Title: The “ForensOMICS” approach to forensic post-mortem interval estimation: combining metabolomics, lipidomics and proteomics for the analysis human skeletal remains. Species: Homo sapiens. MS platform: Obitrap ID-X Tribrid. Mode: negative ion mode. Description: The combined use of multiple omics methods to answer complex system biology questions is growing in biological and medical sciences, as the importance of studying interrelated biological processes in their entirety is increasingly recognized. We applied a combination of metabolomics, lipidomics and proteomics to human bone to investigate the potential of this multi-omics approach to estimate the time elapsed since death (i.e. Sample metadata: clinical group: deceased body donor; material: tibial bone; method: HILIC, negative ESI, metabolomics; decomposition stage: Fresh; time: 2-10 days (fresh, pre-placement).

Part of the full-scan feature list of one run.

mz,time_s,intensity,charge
785.568,487,7.5e4,1
832.628,487,5.6e4,-
780.564,487,5.1e4,-
861.677,487,4.4e4,-
1046.717,488,1.7e5,-
1165.255,488,5.4e4,1
910.665,489,1.9e5,-
903.652,489,1.5e5,-
757.560,489,5.3e4,-
1002.692,489,1.0e5,-
1001.738,489,4.8e4,-
1026.692,489,4.0e4,-
613.514,490,2.0e5,1
642.376,490,1.9e5,-
1042.720,490,1.0e5,-
664.511,490,8.6e4,1
855.614,490,8.0e4,1
865.593,490,6.5e4,-
911.581,490,6.5e4,-
1107.881,490,4.5e4,-
1097.706,490,4.0e4,-
985.693,490,2.2e5,1
710.501,490,2.0e5,1
440.887,490,9.0e4,-
635.535,490,5.9e4,-
942.714,491,1.8e5,-
446.904,491,1.1e5,-
854.599,491,7.4e4,-
610.539,491,7.2e4,-
887.622,491,6.3e4,-
932.646,491,4.5e4,-
769.581,491,1.6e5,1
970.750,491,1.4e5,-
519.389,491,8.7e4,1
626.534,491,6.3e4,-
690.390,491,4.6e4,-
618.350,491,4.3e4,-
1108.883,491,4.2e4,-
952.587,491,4.1e4,-
584.524,492,2.4e5,1
847.627,492,1.3e5,-
1053.722,492,4.5e4,-
864.658,493,1.3e5,-
783.560,493,1.3e5,1
1079.710,493,6.9e4,-
827.583,493,6.3e4,1
791.562,493,4.7e4,-
792.634,493,3.9e4,-
1040.743,493,4.5e4,-
968.685,493,4.2e4,-
874.683,493,4.0e4,-
709.560,494,2.2e5,1
875.622,494,2.1e5,1
929.702,494,1.2e5,-
609.344,494,1.2e5,1
773.567,494,7.0e4,-
868.651,494,6.8e4,-
867.547,494,6.8e4,1
1184.953,494,5.0e4,-
477.342,494,4.2e4,-
563.339,494,2.3e5,1
795.559,494,2.1e5,1
901.638,494,1.7e5,-
915.651,494,1.6e5,-
874.574,494,1.4e5,1
1015.699,494,9.9e4,-
890.672,494,8.8e4,-
908.726,494,8.1e4,-
953.762,494,8.1e4,1
879.548,494,7.6e4,1
1069.864,494,7.4e4,-
1082.868,494,5.1e4,-
726.542,494,4.8e4,-
861.643,494,4.7e4,-
786.571,494,4.6e4,-
885.565,495,6.3e4,-
873.566,495,5.7e4,-
967.683,495,5.3e4,-
881.632,496,1.6e5,-
853.600,496,7.8e4,-
1183.950,496,7.1e4,-
622.539,496,7.0e4,-
922.661,496,4.1e4,-
908.649,496,1.0e5,-
902.640,496,9.7e4,-
827.639,496,7.9e4,-
968.574,496,7.5e4,-
895.645,496,7.1e4,1
821.571,497,1.7e5,1
948.660,497,1.1e5,-
961.551,497,1.4e5,1
939.599,497,9.8e4,1
793.594,497,7.3e4,-
926.653,497,4.6e4,-
905.563,497,4.2e4,-
781.580,498,1.4e5,1
1168.921,498,9.4e4,-
933.583,498,9.1e4,-
743.600,498,9.1e4,1
967.569,498,7.9e4,-
